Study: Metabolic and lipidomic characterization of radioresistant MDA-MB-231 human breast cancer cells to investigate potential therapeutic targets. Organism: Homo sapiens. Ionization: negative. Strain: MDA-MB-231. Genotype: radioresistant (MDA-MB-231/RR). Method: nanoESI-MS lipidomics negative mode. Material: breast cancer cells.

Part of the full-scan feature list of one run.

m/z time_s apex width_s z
468.8 69 6.5e1 1 -
405.9 69 6.2e1 0 1
403.9 69 7.0e1 1 -
404.7 69 6.3e1 1 -
477.1 70 9.3e1 1 -
473.1 70 8.4e1 0 -
559.0 70 7.5e1 1 -
558.1 70 7.2e1 1 -
509.9 70 7.0e1 1 -
536.5 70 6.6e1 1 -
489.4 70 6.8e1 1 -
463.7 70 2.1e2 1 -
466.8 70 7.4e1 1 -
523.0 70 6.9e1 0 -
493.1 70 1.1e2 1 1
461.9 70 7.1e1 1 -
560.0 70 8.3e1 1 -
567.4 70 7.9e1 1 1
510.7 70 6.7e1 1 -
444.1 70 9.6e1 1 -
553.4 70 9.1e1 1 -
402.9 70 7.6e1 0 -
507.9 70 9.4e1 1 -
402.3 70 7.0e1 1 -
477.0 70 6.7e1 1 -
406.7 70 6.5e1 0 1
404.5 70 6.2e1 1 -
405.4 71 1.6e2 1 1
567.0 71 7.7e1 0 -
564.7 71 7.2e1 0 1
552.3 71 6.3e1 1 -
431.4 71 7.2e1 1 -
442.5 71 6.4e1 0 -
403.6 71 1.5e2 1 -
464.6 71 1.2e2 1 -
441.0 71 7.3e1 0 -
410.2 71 7.2e1 1 -
461.8 71 8.7e1 1 -
482.7 71 9.0e1 1 1
468.9 71 8.3e1 0 -
566.4 71 7.2e1 1 1
406.0 72 9.9e1 1 1
561.3 72 1.1e2 1 1
404.3 72 1.0e2 1 -
493.5 72 9.1e1 1 1
479.2 72 6.3e1 1 -
565.7 72 6.2e1 1 -
403.2 72 1.5e2 2 -
464.6 72 7.9e1 1 1
465.1 72 1.2e2 1 1
405.1 72 8.4e1 0 -
446.2 72 8.3e1 1 -
483.1 72 6.7e1 0 -
464.2 72 6.3e1 1 -
490.7 73 1.1e2 1 -
466.9 73 9.1e1 0 1
404.2 73 9.2e1 1 -
478.6 73 9.8e1 1 -
462.4 73 9.2e1 1 -
464.7 73 1.2e2 1 1
508.9 73 1.1e2 1 -
493.7 73 6.7e1 1 -
493.6 73 7.9e1 1 -
562.8 73 1.3e2 1 -
407.9 73 1.1e2 1 -
492.5 73 1.0e2 1 -
441.1 73 9.0e1 1 -
481.7 73 7.4e1 1 -
449.1 73 6.5e1 1 -
477.6 73 6.3e1 1 -
463.3 74 1.0e2 1 -
563.9 74 9.4e1 1 -
404.8 74 8.8e1 1 -
463.7 74 9.8e1 1 -
462.9 74 8.3e1 1 -
563.2 74 7.5e1 1 1
537.4 74 7.1e1 1 -
461.7 74 7.1e1 1 -
474.5 74 6.9e1 1 -
466.7 74 1.4e2 0 1
441.7 74 7.2e1 1 -
403.7 74 1.8e2 2 -
403.5 74 1.7e2 3 -
405.6 74 1.2e2 1 -
444.4 74 7.9e1 2 1
461.4 74 6.6e1 1 -
446.8 74 9.0e1 1 -
464.9 74 8.1e1 1 -
404.0 74 1.8e2 1 -
468.5 74 7.5e1 0 -
437.6 74 8.9e1 1 -
464.5 74 8.4e1 1 -
406.7 74 7.8e1 1 -
466.9 74 7.0e1 1 -
537.1 75 6.9e1 1 -
571.9 75 1.3e2 1 -
469.0 75 1.2e2 0 -
406.0 75 8.5e1 1 -
562.8 75 8.5e1 1 -
585.9 75 7.5e1 1 -
589.1 75 7.4e1 1 -
536.6 75 7.4e1 1 -
565.9 75 6.6e1 0 1
404.4 75 6.2e1 1 -
476.7 75 6.6e1 1 -
586.3 75 1.2e2 1 -
540.1 75 1.0e2 1 1
493.0 75 9.0e1 2 -
561.1 75 8.8e1 1 -
534.2 75 8.6e1 1 -
535.9 75 8.4e1 1 -
448.1 75 7.6e1 0 -
408.7 76 8.5e1 0 1
441.8 76 8.0e1 1 -
404.9 76 7.9e1 1 -
475.3 76 6.8e1 1 -
507.9 76 6.8e1 1 -
466.6 76 1.4e2 1 1
538.7 76 7.8e1 0 -
402.2 76 1.7e2 1 -
480.8 76 1.0e2 1 -
562.5 76 9.8e1 2 -
413.5 76 9.3e1 1 -
465.6 76 8.4e1 1 -
407.0 76 1.0e2 0 -
466.6 76 6.5e1 1 -
444.4 76 1.2e2 1 -
404.4 76 1.1e2 1 -
559.8 76 9.0e1 1 -
564.7 76 6.2e1 1 -
464.8 77 1.2e2 1 -
405.3 77 9.0e1 1 -
464.1 77 7.3e1 1 -
535.1 77 7.1e1 1 -
407.9 77 6.3e1 0 -
409.0 77 6.2e1 0 1
564.2 77 8.0e1 1 1
480.3 77 6.9e1 1 -
539.2 77 8.2e1 1 -
462.9 77 6.5e1 0 -
463.5 77 1.1e2 0 -
537.3 77 8.1e1 1 -
465.8 77 6.5e1 1 1
432.6 77 1.1e2 0 -
465.6 77 9.6e1 1 -
470.8 77 6.8e1 0 1
538.7 77 6.6e1 1 -
462.0 77 9.5e1 1 1
408.3 78 8.8e1 0 -
404.7 78 8.4e1 1 -
466.5 78 8.3e1 1 -
464.4 78 8.0e1 0 -
404.1 78 1.2e2 1 -
424.0 78 7.9e1 2 -
477.3 78 8.0e1 1 -
463.7 78 7.2e1 1 -
444.7 78 7.1e1 1 -
427.6 78 6.8e1 1 -
405.7 78 1.0e2 1 -
470.7 78 8.2e1 1 1
466.4 78 6.2e1 1 -
588.3 78 2.0e2 1 -
577.2 78 7.5e1 1 -
412.9 78 7.3e1 1 -
576.4 78 7.2e1 1 -
541.8 78 7.2e1 1 -
483.5 78 6.9e1 1 -
426.7 78 6.3e1 1 -
478.9 78 6.3e1 1 -
458.0 78 6.2e1 1 -
461.7 79 1.2e2 2 1
404.6 79 1.1e2 1 -
403.0 79 1.2e2 1 -
444.1 79 1.1e2 1 1
491.3 79 7.2e1 1 -
405.5 79 1.5e2 1 -
492.2 79 7.5e1 0 -
476.8 79 6.6e1 2 -
477.4 79 1.2e2 1 -
426.7 79 1.1e2 1 -
461.5 79 9.6e1 1 -
470.5 79 8.6e1 1 1
405.7 79 7.5e1 1 -
407.2 79 7.2e1 1 1
404.0 79 7.0e1 1 -
564.1 79 8.8e1 1 1
464.9 79 1.0e2 1 -
508.3 79 8.6e1 1 -
446.3 80 1.3e2 2 1
403.5 80 1.4e2 1 -
403.2 80 1.1e2 2 -
538.3 80 7.2e1 0 -
402.3 80 6.6e1 1 -
536.6 80 8.9e1 1 -
404.2 80 7.7e1 1 -
491.0 80 6.2e1 1 -
404.5 80 1.0e2 2 -
537.4 80 8.4e1 1 -
402.9 80 1.5e2 1 -
476.6 80 1.5e2 1 -
461.8 80 1.1e2 2 -
556.2 80 1.1e2 1 -
436.7 80 1.1e2 1 -
563.0 80 1.1e2 1 1
409.4 80 9.9e1 1 -
526.0 80 9.7e1 1 -
435.4 80 8.9e1 1 -
417.3 80 8.9e1 1 -
407.0 80 7.5e1 1 -
509.3 80 7.1e1 2 -
479.3 80 6.7e1 1 -
450.8 80 6.3e1 1 -
446.9 80 6.2e1 1 -
535.7 80 6.2e1 1 -
403.5 81 1.4e2 2 -
405.2 81 8.8e1 1 1
538.4 81 8.4e1 1 -
567.6 81 7.8e1 1 -
462.2 81 1.0e2 1 -
565.5 81 8.6e1 1 1
465.7 81 7.3e1 1 -
449.3 81 8.3e1 1 -
448.8 81 7.5e1 1 1
424.0 82 8.8e1 1 -
465.4 82 7.7e1 1 -
466.6 82 6.6e1 1 -
463.6 82 1.5e2 1 1
461.9 82 8.4e1 1 1
536.4 82 6.8e1 0 -
489.8 82 1.5e2 1 -
468.6 82 1.3e2 1 1
472.3 82 6.5e1 1 -
510.5 82 7.7e1 1 1
486.9 82 6.6e1 1 -
541.4 82 9.0e1 1 1
537.0 82 6.3e1 1 -
406.8 82 8.6e1 0 1
562.8 82 8.5e1 1 -
464.8 82 6.9e1 1 -
464.3 82 6.8e1 1 -
473.5 82 7.7e1 1 -
561.8 82 7.1e1 1 -
468.6 82 6.8e1 0 -
405.8 82 6.3e1 1 -
567.0 82 6.3e1 1 1
460.0 82 9.5e1 1 -
476.9 82 6.6e1 1 -
466.5 83 1.3e2 1 -
471.7 83 7.8e1 1 -
470.9 83 6.5e1 1 1
403.1 83 1.1e2 1 1
438.9 83 8.7e1 1 -
405.2 83 7.3e1 1 -
565.8 83 6.9e1 1 -
537.7 83 8.1e1 2 -
461.1 83 6.3e1 1 -
571.4 83 1.6e2 0 -
562.2 83 1.1e2 1 1
583.5 83 8.6e1 1 1
447.8 83 1.3e2 1 -
466.8 83 9.3e1 1 -
408.6 83 6.9e1 1 -
472.9 83 6.8e1 1 1
402.7 83 1.3e2 1 -
404.7 83 1.2e2 1 -
463.7 83 9.1e1 1 -
465.7 83 7.3e1 1 -
536.8 83 1.2e2 1 -
400.1 83 1.1e2 1 1
567.0 83 7.2e1 1 1
492.5 83 7.0e1 1 -
470.9 83 6.9e1 1 -
408.0 83 6.3e1 1 1
461.6 84 1.0e2 2 1
415.3 84 8.4e1 1 -
406.2 84 7.4e1 1 -
446.4 84 6.5e1 1 -
418.7 84 8.1e1 0 -
427.9 84 6.9e1 1 -
404.2 84 6.7e1 1 -
535.8 84 6.5e1 1 -
465.6 84 8.4e1 0 -
463.0 84 8.0e1 0 -
404.3 84 7.2e1 1 -
465.1 84 7.1e1 1 1
470.5 84 6.2e1 1 -
467.0 84 8.2e1 1 -
462.5 84 7.8e1 1 -
451.1 84 8.2e1 1 1
468.9 84 6.6e1 1 1
422.2 84 1.3e2 1 -
566.9 84 8.0e1 1 -
475.7 84 6.7e1 1 1
420.6 85 7.2e1 1 -
404.7 85 1.5e2 1 1
454.6 85 8.1e1 1 1
405.1 85 1.4e2 0 -
464.7 85 1.1e2 1 1
473.8 85 8.9e1 1 1
406.9 85 8.0e1 1 1
477.3 85 7.6e1 1 -
402.9 85 6.6e1 1 -
445.3 85 6.5e1 1 -
406.3 85 1.0e2 0 1
418.5 85 8.3e1 1 -
472.7 85 7.6e1 1 -
466.3 85 7.5e1 1 -
402.3 85 9.3e1 1 -
468.9 85 7.4e1 0 -
416.9 85 7.3e1 1 -
468.8 85 7.9e1 1 1
413.8 85 7.2e1 1 -
463.4 85 1.0e2 1 -
404.8 85 8.7e1 1 -
459.5 86 7.7e1 1 1
464.9 86 6.2e1 1 -
403.3 86 1.7e2 2 -
404.1 86 9.3e1 1 -
468.3 86 7.1e1 1 -
405.8 86 6.9e1 1 -
406.9 86 6.5e1 1 -
462.7 86 1.0e2 1 -
507.1 86 6.3e1 1 -
463.8 86 1.2e2 1 -
413.0 86 7.5e1 1 1
449.6 86 6.3e1 1 1
466.9 86 9.0e1 1 1
405.3 86 8.8e1 1 -
539.1 86 8.4e1 1 1
478.9 87 1.2e2 1 -
430.9 87 7.6e1 1 -
448.6 87 6.6e1 1 -
535.9 87 8.4e1 1 -
418.0 87 6.7e1 0 -
403.7 87 1.2e2 1 -
426.1 87 7.7e1 1 -
415.1 87 6.8e1 1 -
478.4 87 7.7e1 0 -
537.0 87 1.3e2 0 1
402.1 87 7.0e1 1 -
406.9 87 6.4e1 0 1
405.9 88 7.2e1 0 -
490.0 88 6.5e1 1 -
462.3 88 1.0e2 1 -
480.5 88 9.9e1 1 1
462.8 88 6.8e1 2 -
468.9 88 1.1e2 0 -
464.3 88 7.6e1 0 -
463.7 88 6.6e1 0 -
405.1 88 9.4e1 1 -
466.7 88 7.9e1 1 1
444.3 88 6.7e1 1 -
403.0 88 1.3e2 1 -
447.4 88 8.8e1 1 1
407.5 88 7.4e1 1 -
409.0 88 2.0e2 1 1
589.9 88 1.6e2 1 -
406.9 88 1.6e2 1 1
484.1 88 1.6e2 1 -
401.0 88 1.3e2 1 -
446.5 88 9.9e1 2 -
477.0 88 8.6e1 1 -
411.2 88 8.3e1 1 -
479.0 88 8.3e1 1 -
465.1 88 8.3e1 1 -
412.9 88 8.2e1 1 -
406.5 88 8.2e1 1 -
406.0 88 8.1e1 1 -
570.2 88 8.1e1 1 -
444.8 88 8.1e1 1 -
426.9 88 7.9e1 1 -
434.9 88 7.7e1 1 -
494.1 88 7.5e1 1 -
568.3 88 7.5e1 1 -
493.2 88 7.4e1 1 -
433.0 88 7.1e1 1 -
435.4 88 7.1e1 1 -
524.0 88 7.0e1 1 -
431.3 88 6.8e1 1 -
408.7 88 6.5e1 1 -
470.8 88 6.3e1 1 -
404.4 89 1.5e2 1 -
565.2 89 7.6e1 1 -
402.6 89 6.6e1 0 -
404.7 89 1.1e2 1 -
404.1 89 1.1e2 2 -
465.7 89 8.3e1 1 -
435.7 89 6.2e1 1 -
478.1 89 1.1e2 1 -
405.2 89 1.0e2 1 -
405.5 89 1.0e2 1 -
446.0 89 6.5e1 1 1
563.5 89 1.2e2 1 -
466.8 89 9.5e1 0 1
472.5 89 7.5e1 0 -
448.7 89 1.8e2 0 1
405.7 89 8.4e1 0 1
463.4 89 8.4e1 2 -
473.9 89 7.0e1 1 -
463.9 90 1.6e2 1 1
